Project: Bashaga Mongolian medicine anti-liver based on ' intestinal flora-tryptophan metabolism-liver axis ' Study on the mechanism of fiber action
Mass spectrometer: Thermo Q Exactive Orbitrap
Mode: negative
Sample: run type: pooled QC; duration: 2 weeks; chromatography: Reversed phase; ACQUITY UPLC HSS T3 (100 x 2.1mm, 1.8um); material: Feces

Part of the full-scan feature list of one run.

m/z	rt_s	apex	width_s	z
309.2071	381	1.3e5	11	-
639.4473	381	1.2e5	39	-
287.2227	381	1.0e5	17	-
325.2019	381	5.0e4	20	-
341.2693	381	4.9e4	13	-
501.2880	381	4.2e4	9	-
263.8662	381	4.1e4	41	-
801.3742	381	3.5e4	7	-
401.0876	381	2.4e4	54	-
525.3199	384	4.0e5	9	1
877.5317	384	4.0e5	7	1
455.2474	384	2.6e5	11	1
603.2625	384	2.0e5	15	1
477.3586	384	1.6e5	11	-
620.1687	384	1.4e5	11	-
487.3430	384	1.3e5	15	-
618.1735	384	1.2e5	11	-
345.2103	384	1.2e5	13	-
489.1947	384	1.1e5	13	-
307.1914	384	7.6e4	9	-
467.2470	384	7.5e4	11	-
539.3585	384	6.3e4	30	-
608.2178	384	6.2e4	17	-
671.2496	384	4.7e4	11	-
620.2513	384	4.7e4	11	-
403.2489	384	4.6e4	11	-
192.9320	384	4.2e4	24	-
404.8458	384	4.2e4	28	-
341.1963	384	3.7e4	24	-
523.2726	384	2.4e4	24	-
723.3805	386	1.6e5	11	-
538.3145	386	1.5e5	13	-
266.1033	386	8.6e4	9	-
190.0138	386	8.2e4	218	-
537.3248	386	6.6e4	13	-
112.9980	386	6.0e4	168	-
482.2920	386	3.9e4	13	-
105.9591	386	3.7e4	22	-
550.2395	386	3.4e4	11	-
220.8340	386	2.9e4	46	-
467.3005	386	2.6e4	43	-
505.3537	388	4.5e5	11	1
759.4314	388	2.9e5	7	-
507.3325	388	1.4e5	11	1
584.3208	388	8.0e4	9	-
411.1473	388	6.4e4	11	-
425.2908	388	5.7e4	43	-
550.1871	388	4.8e4	9	-
449.2909	388	4.7e4	24	-
396.7882	388	4.5e4	22	-
353.2333	388	3.7e4	22	-
123.8934	388	3.4e4	20	-
138.9057	388	3.4e4	80	-
178.9227	388	3.4e4	39	-
241.8860	388	3.4e4	15	-
312.2263	390	1.7e5	9	-
620.1907	390	1.3e5	15	-
445.2959	390	1.3e5	11	1
642.4663	390	1.3e5	26	-
622.1869	390	9.2e4	11	-
584.2129	390	8.0e4	13	-
455.2806	390	7.5e4	11	-
482.2522	390	6.5e4	9	-
247.8920	390	6.3e4	22	-
586.2098	390	5.1e4	9	-
249.8487	390	4.7e4	54	-
488.3460	390	3.6e4	15	-
119.9457	390	3.5e4	37	-
244.8967	390	3.3e4	17	-
508.3555	390	2.9e4	28	-
390.8705	390	2.7e4	41	-
147.9167	390	2.5e4	20	-
497.2943	392	1.4e5	15	1
325.1842	392	6.5e4	24	-
209.0660	392	2.9e4	24	-
225.1491	392	2.6e4	30	-
355.8493	392	2.5e4	15	-
241.2161	394	1.8e5	9	-
555.1766	394	1.8e5	11	1
684.1171	394	1.6e5	11	-
581.1692	394	1.4e5	11	1
606.1741	394	1.3e5	11	-
362.8754	394	1.0e5	113	-
584.1923	394	1.0e5	9	-
528.1577	394	7.2e4	9	-
536.1920	394	7.1e4	22	-
568.2199	394	6.9e4	11	-
591.2266	394	6.6e4	7	-
579.1903	394	6.5e4	17	-
623.1643	394	6.0e4	17	-
701.1077	394	5.4e4	9	-
296.8512	394	5.0e4	30	-
109.0394	394	5.0e4	35	-
556.3484	394	4.5e4	26	-
109.5654	394	4.4e4	17	-
123.0075	394	3.9e4	41	-
641.4631	397	3.5e5	28	-
323.2226	397	3.3e5	9	-
144.9223	397	2.2e5	37	-
112.9843	397	1.7e5	93	-
237.2220	397	1.6e5	9	-
515.3585	397	1.5e5	9	-
899.5140	397	1.5e5	17	1
249.1492	397	1.3e5	7	-
493.3537	397	1.3e5	13	1
149.9934	397	1.2e5	69	-
496.2213	397	1.0e5	20	-
391.2159	397	7.4e4	9	-
501.3217	397	7.0e4	13	-
161.9126	397	7.0e4	33	-
574.2372	397	5.8e4	20	-
517.3165	397	4.7e4	15	-
543.2576	397	4.4e4	13	-
245.0428	397	4.0e4	35	-
113.9249	397	3.5e4	22	-
377.1999	397	3.4e4	17	-
275.9060	397	3.4e4	17	-
578.1800	397	3.4e4	15	-
361.2386	397	3.2e4	15	-
473.3635	399	2.1e5	9	-
345.2103	399	1.8e5	11	-
614.3305	399	1.3e5	15	-
537.2890	399	1.2e5	13	-
200.8047	399	8.5e4	50	-
146.9224	399	8.4e4	74	-
371.1894	399	6.4e4	9	-
168.9305	399	5.6e4	35	-
118.9256	399	5.3e4	20	-
685.3642	399	4.8e4	17	-
145.9297	399	4.7e4	52	-
643.4701	399	4.5e4	30	-
427.2252	399	4.1e4	9	-
525.2866	399	4.1e4	13	-
501.2823	399	3.7e4	15	-
148.9418	399	3.0e4	33	-
415.2702	401	2.0e5	11	-
612.3299	401	7.6e4	17	-
724.3840	401	5.8e4	20	-
100.9521	401	5.2e4	39	-
132.9223	401	3.7e4	28	-
180.8302	401	3.6e4	22	-
185.9253	401	2.6e4	17	-
115.0388	401	2.5e4	46	-
340.8355	401	2.5e4	33	-
218.8760	401	2.4e4	15	-
433.2957	403	3.6e5	9	-
588.3305	403	3.2e5	11	-
515.3048	403	1.5e5	15	-
495.3328	403	1.1e5	20	1
527.3188	403	7.2e4	7	-
511.2735	403	6.3e4	9	-
295.7361	403	5.2e4	15	-
510.2997	403	5.0e4	11	-
251.8457	403	3.7e4	46	-
489.3586	403	3.7e4	20	-
252.9160	403	3.5e4	9	-
359.2238	403	3.4e4	13	-
635.4157	403	3.2e4	35	-
511.3087	403	3.0e4	9	-
453.7861	403	2.7e4	17	-
285.2070	405	3.6e5	9	-
485.3274	405	2.2e5	9	-
603.2625	405	1.9e5	6	-
347.2229	405	1.3e5	9	-
521.2939	405	1.1e5	11	-
516.1500	407	2.2e5	6	-
457.3324	407	2.2e5	11	1
552.1269	407	2.2e5	6	-
434.2674	407	2.2e5	11	-
554.1233	407	2.1e5	6	-
643.3228	407	1.3e5	9	-
518.1463	407	1.3e5	6	-
127.0137	407	6.5e4	28	-
534.1923	410	3.2e5	11	1
434.0526	410	3.2e5	13	-
537.2152	410	2.6e5	9	-
489.2149	410	2.6e5	9	-
508.2000	410	2.4e5	9	-
449.2435	410	2.2e5	9	-
481.1815	410	2.1e5	9	-
532.2135	410	2.1e5	9	-
536.2076	410	1.6e5	11	-
500.2781	410	1.6e5	11	-
539.2161	410	1.5e5	9	-
375.1793	410	1.4e5	11	-
521.2422	410	1.0e5	7	-
634.2462	410	8.8e4	11	-
155.8959	410	8.2e4	13	-
527.2605	410	7.4e4	15	-
626.3324	410	7.4e4	11	-
357.2282	410	2.5e4	17	-
308.8640	412	4.9e5	26	-
554.7186	412	4.1e5	13	-
262.8582	412	3.9e5	11	-
482.7886	412	3.4e5	9	-
498.7841	412	2.6e5	9	-
559.1971	412	2.5e5	11	-
352.8535	412	2.4e5	30	-
407.1162	412	2.4e5	9	-
654.1300	412	2.2e5	9	-
424.7835	412	2.2e5	13	-
144.9422	412	2.1e5	106	-
334.8636	412	2.1e5	9	-
408.7885	412	2.1e5	11	-
278.8531	412	1.5e5	9	-
216.0126	412	1.4e5	281	-
292.8689	412	1.0e5	15	-
305.8608	412	1.0e5	9	-
187.9279	412	9.7e4	28	-
306.8685	412	9.3e4	13	-
492.7710	412	8.4e4	28	-
280.8688	412	7.7e4	22	-
337.2053	412	7.6e4	9	-
401.2693	412	7.4e4	15	-
147.9409	412	6.8e4	52	-
218.8679	412	6.4e4	22	-
279.8610	412	6.3e4	13	-
396.7882	412	3.5e4	26	-
484.7902	412	3.5e4	30	-
489.1948	414	4.5e5	6	-
435.2750	414	4.0e5	9	-
425.2463	414	1.8e5	6	-
313.2383	414	1.7e5	15	1
178.9150	414	1.4e5	74	-
185.8649	414	6.3e4	13	-
229.1805	414	4.1e4	15	-
423.3122	414	4.0e4	6	-
699.3806	416	3.6e5	6	1
457.2575	416	3.0e5	9	-
293.2122	416	2.9e5	13	1
277.1809	416	1.9e5	9	-
632.3173	416	1.5e5	9	-
504.3091	416	1.4e5	9	1
153.8989	416	1.4e5	137	-
710.2600	416	1.2e5	9	-
664.2550	416	1.1e5	11	-
129.9746	416	1.1e5	26	-
475.3059	416	7.4e4	15	-
494.2527	416	6.3e4	6	-
203.7984	416	6.1e4	22	-
363.2540	416	5.4e4	6	-
950.5798	416	5.3e4	9	-
191.1070	416	4.6e4	17	-
120.8973	416	4.2e4	17	-
179.8409	416	4.0e4	15	-
134.0460	416	3.3e4	46	-
473.2912	416	2.9e4	17	-
461.3275	418	2.7e5	9	-
464.2781	418	5.1e4	20	-
208.9358	418	4.3e4	20	-
279.8483	418	4.1e4	65	-
552.7232	418	3.8e4	50	-
248.9216	418	3.5e4	15	-
553.3193	418	3.4e4	15	-
264.8739	418	3.3e4	24	-
163.9125	418	2.9e4	17	-
225.1491	418	2.7e4	17	-
309.2072	420	4.9e5	15	1
422.2677	420	2.6e5	9	1
450.2629	420	1.3e5	9	-
479.3740	420	4.7e4	20	-
209.9184	420	2.7e4	17	-
242.8872	420	2.7e4	15	-
209.8332	420	2.6e4	17	-
539.3027	420	2.6e4	20	-
535.2737	423	4.8e5	13	1
543.2573	423	7.9e4	13	-
487.3066	423	7.0e4	13	-
557.2728	423	5.4e4	9	-
363.8760	423	3.0e4	63	-
241.7931	423	3.0e4	17	-
316.8142	423	2.6e4	17	-
457.3336	425	3.6e5	13	1
601.2468	425	3.4e5	7	1
415.2815	425	3.3e5	13	-
523.3046	425	3.0e5	9	-
392.2630	425	2.7e5	9	1
112.9843	425	1.8e5	33	-
188.9323	425	1.6e5	113	-
501.3219	425	1.4e5	9	-
618.1542	425	1.4e5	7	-
342.8439	425	1.2e5	78	-
583.3277	425	6.6e4	9	-
527.3041	425	5.9e4	17	-
463.3431	425	5.6e4	20	-
322.8508	425	5.3e4	20	-
476.7756	425	4.4e4	11	-
129.0182	425	3.1e4	17	-
640.4500	425	2.7e4	15	-
117.0544	425	2.4e4	41	-
324.8460	427	4.7e5	26	-
149.9120	427	2.7e5	28	-
655.3461	427	2.5e5	15	1
489.3222	427	2.2e5	11	-
521.2940	427	2.0e5	11	1
104.9267	427	1.8e5	141	-
484.2734	427	1.8e5	11	-
609.2132	427	1.7e5	20	1
297.7331	427	1.6e5	15	-
193.9099	427	1.5e5	22	-
363.2214	427	1.2e5	9	-
237.1493	427	1.1e5	9	-
455.2475	427	1.1e5	9	-
293.2486	427	1.1e5	17	-
577.2757	427	1.1e5	15	1
314.8174	427	9.9e4	15	-
495.3329	427	9.1e4	22	-
441.3011	427	8.7e4	13	-
594.2665	427	8.5e4	11	-
370.8389	427	8.5e4	91	-
469.2949	427	7.6e4	17	-
337.2384	427	6.5e4	13	-
493.3539	427	6.4e4	13	1
125.8720	427	6.4e4	20	-
299.7304	427	5.9e4	13	-
647.3614	427	5.8e4	9	-
321.8718	427	5.2e4	17	-
299.8243	427	5.2e4	11	-
249.8487	427	4.9e4	20	-
127.8690	427	4.6e4	15	-
341.8362	427	4.3e4	13	-
526.2916	427	4.2e4	13	-
145.8611	427	4.1e4	26	-
158.9775	427	4.0e4	24	-
241.7577	427	3.9e4	11	-
201.9055	427	3.9e4	20	-
361.2386	427	3.7e4	9	-
448.3152	427	3.4e4	15	-
287.7985	427	3.3e4	11	-
379.2252	427	3.2e4	13	-
480.3408	427	3.0e4	20	-
451.3066	427	3.0e4	15	-
508.3554	427	2.9e4	13	-
491.3017	427	2.6e4	17	-
245.8945	429	5.1e5	22	-
540.3308	429	4.6e5	9	-
482.2521	429	3.9e5	11	1
297.8271	429	1.4e5	80	-
349.8669	429	1.4e5	30	-
481.2630	429	1.0e5	11	-
423.2964	429	8.9e4	7	-
295.7361	429	7.9e4	17	-
225.9261	429	6.0e4	20	-
539.3583	429	4.1e4	9	-
450.3306	429	3.7e4	13	-
340.8545	429	3.5e4	9	-
613.3780	429	3.5e4	11	-
232.8583	429	3.5e4	15	-
311.1686	429	3.2e4	13	-
211.9208	429	3.2e4	11	-
343.8200	429	3.0e4	13	-
433.3321	431	3.2e5	11	1
537.3248	431	9.3e4	17	-
219.8449	431	8.6e4	22	-
511.3274	431	8.5e4	7	-
503.3378	431	6.4e4	11	-
457.2963	431	6.2e4	11	-
215.8680	431	4.9e4	15	-
226.9085	431	4.1e4	20	-
123.8934	431	2.6e4	15	-
420.2512	431	2.5e4	22	-
462.3308	434	8.2e4	17	-
449.2906	434	4.7e4	11	-
135.8936	436	5.0e5	13	-
636.2012	436	2.5e5	9	-
132.8990	436	2.2e5	11	-
277.1444	436	1.9e5	9	-
291.1600	436	1.6e5	7	-
137.8907	436	1.5e5	15	-
962.5727	436	1.1e5	7	-
515.2727	436	1.1e5	9	-
268.7790	436	5.3e4	15	-
625.4676	436	3.9e4	24	-
160.9345	436	2.5e4	15	-
255.2321	438	5.0e5	9	-
347.2227	438	5.0e5	9	1
698.1330	438	4.0e5	9	1
620.1902	438	2.9e5	9	-
550.2085	438	2.8e5	9	-
569.1923	438	2.5e5	9	1
598.2074	438	2.4e5	9	-
595.1844	438	1.9e5	11	-
593.2061	438	1.8e5	9	-
542.1740	438	1.7e5	9	-
453.3153	438	1.1e5	9	-
637.1794	438	9.5e4	9	-
113.0696	438	9.4e4	9	-
536.2393	438	4.8e4	9	-
328.0521	438	2.4e4	20	-
920.5624	440	1.7e5	11	-
588.2532	440	1.1e5	11	-
510.2374	440	1.1e5	11	-
411.1472	440	9.6e4	9	-
502.2940	440	9.3e4	9	-
705.4327	440	4.7e4	13	-
622.2328	440	4.1e4	11	-
725.3960	442	5.1e5	9	1
699.3803	442	2.2e5	20	1
114.9328	442	1.4e5	35	-
573.3788	442	1.2e5	11	-
